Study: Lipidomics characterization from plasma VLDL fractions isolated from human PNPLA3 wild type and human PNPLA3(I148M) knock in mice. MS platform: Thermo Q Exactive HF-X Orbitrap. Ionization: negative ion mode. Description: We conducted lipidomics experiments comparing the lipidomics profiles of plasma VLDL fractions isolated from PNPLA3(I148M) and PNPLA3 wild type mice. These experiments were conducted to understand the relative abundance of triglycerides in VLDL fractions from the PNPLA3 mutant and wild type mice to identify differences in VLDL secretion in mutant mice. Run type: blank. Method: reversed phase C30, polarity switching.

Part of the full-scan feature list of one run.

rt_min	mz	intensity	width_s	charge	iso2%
11.38	357.153	9.0e4	6	-	-
11.38	595.569	8.3e4	6	-	-
11.39	762.602	9.4e4	17	-	-
11.41	224.851	1.4e5	19	-	-
11.41	249.175	1.2e5	13	-	-
11.41	250.159	1.0e5	30	-	-
11.41	335.052	1.0e5	32	-	-
11.41	553.502	9.1e4	11	-	-
11.42	221.879	1.9e5	8	-	-
11.42	248.775	1.0e5	20	-	-
11.42	285.909	9.6e4	9	-	-
11.42	280.090	8.6e4	21	-	-
11.45	505.114	1.3e5	4	-	-
11.45	259.936	1.0e5	11	-	-
11.45	582.882	8.9e4	18	-	-
11.47	1065.993	1.1e5	18	-	-
11.48	362.942	1.1e5	9	-	-
11.48	267.068	1.0e5	15	-	-
11.51	457.389	8.9e4	14	-	-
11.56	249.119	1.1e5	35	-	-
11.56	642.807	9.7e4	6	-	-
11.57	484.955	8.6e4	14	-	-
11.60	249.213	1.2e5	11	-	-
11.60	359.108	1.1e5	21	-	-
11.60	239.067	8.8e4	10	-	-
11.61	688.958	8.6e4	20	-	-
11.63	756.945	8.6e4	26	-	-
11.66	259.936	8.6e4	27	-	-
11.67	233.154	1.0e5	12	-	-
11.72	216.879	1.5e5	11	-	-
11.72	1834.940	9.8e4	18	-	-
11.72	702.588	9.2e4	19	-	-
11.72	586.838	8.9e4	18	-	-
11.72	362.876	8.5e4	18	-	-
11.73	1534.957	1.0e5	16	-	-
11.75	762.603	1.0e5	18	-	-
11.75	212.965	9.0e4	59	-	-
11.75	372.127	8.4e4	38	-	-
11.76	253.145	8.3e4	25	-	-
11.78	401.088	2.1e5	9	-	-
11.78	249.964	1.8e5	26	-	-
11.78	224.855	1.4e5	49	-	-
11.78	294.954	1.2e5	31	-	-
11.78	505.115	1.0e5	17	-	-
11.80	756.946	8.5e4	9	-	-
11.82	346.997	1.1e5	25	-	-
11.82	1065.995	9.7e4	78	-	-
11.83	248.830	1.0e5	23	-	-
11.83	523.510	8.4e4	11	-	-
11.89	335.052	8.8e4	38	-	-
11.92	248.936	1.6e5	6	-	-
11.92	335.993	1.1e5	34	-	-
11.92	472.936	9.0e4	27	-	-
11.92	250.159	8.7e4	18	-	-
11.92	1966.925	8.3e4	16	-	-
11.94	248.826	9.5e4	10	-	-
11.94	353.955	9.5e4	21	-	-
11.95	224.852	1.5e5	29	-	-
11.95	267.068	9.7e4	25	-	-
11.95	840.946	9.1e4	21	-	-
11.98	249.116	1.1e5	32	-	-
11.98	582.909	1.0e5	77	-	-
12.00	552.942	1.1e5	75	-	-
12.04	721.586	2.9e5	19	-	-
12.04	393.943	9.3e4	35	-	-
12.07	843.593	1.7e5	16	-	-
12.07	727.601	1.2e5	12	-	-
12.07	456.898	8.8e4	6	-	-
12.08	550.881	1.4e5	35	-	-
12.08	722.588	1.2e5	19	-	-
12.10	249.010	1.7e5	12	-	-
12.10	249.964	1.5e5	17	-	-
12.10	507.207	8.4e4	17	-	-
12.12	640.810	1.1e5	30	-	-
12.12	679.564	1.1e5	15	-	-
12.12	295.036	8.9e4	30	-	-
12.15	401.088	1.9e5	9	-	-
12.15	313.072	1.1e5	5	-	-
12.15	844.596	1.1e5	18	-	-
12.16	249.964	1.9e5	10	-	-
12.16	812.629	1.7e5	20	-	-
12.16	299.098	9.1e4	55	-	-
12.16	575.121	9.0e4	6	-	-
12.17	249.212	2.1e5	17	-	-
12.17	699.619	1.2e5	23	1	-
12.17	644.961	9.4e4	15	-	-
12.17	384.082	9.0e4	25	-	-
12.17	371.902	8.9e4	17	-	-
12.19	748.615	9.9e4	18	-	-
12.19	367.135	9.9e4	49	-	-
12.19	397.369	9.2e4	18	-	-
12.21	793.631	8.6e4	6	-	-
12.22	1966.931	1.2e5	13	-	-
12.24	249.220	2.0e5	15	-	-
12.24	353.955	1.2e5	19	-	-
12.24	248.826	1.0e5	6	-	-
12.24	634.881	9.6e4	14	-	-
12.25	514.894	1.7e5	23	-	-
12.28	335.993	9.1e4	6	-	-
12.30	484.955	1.3e5	31	-	-
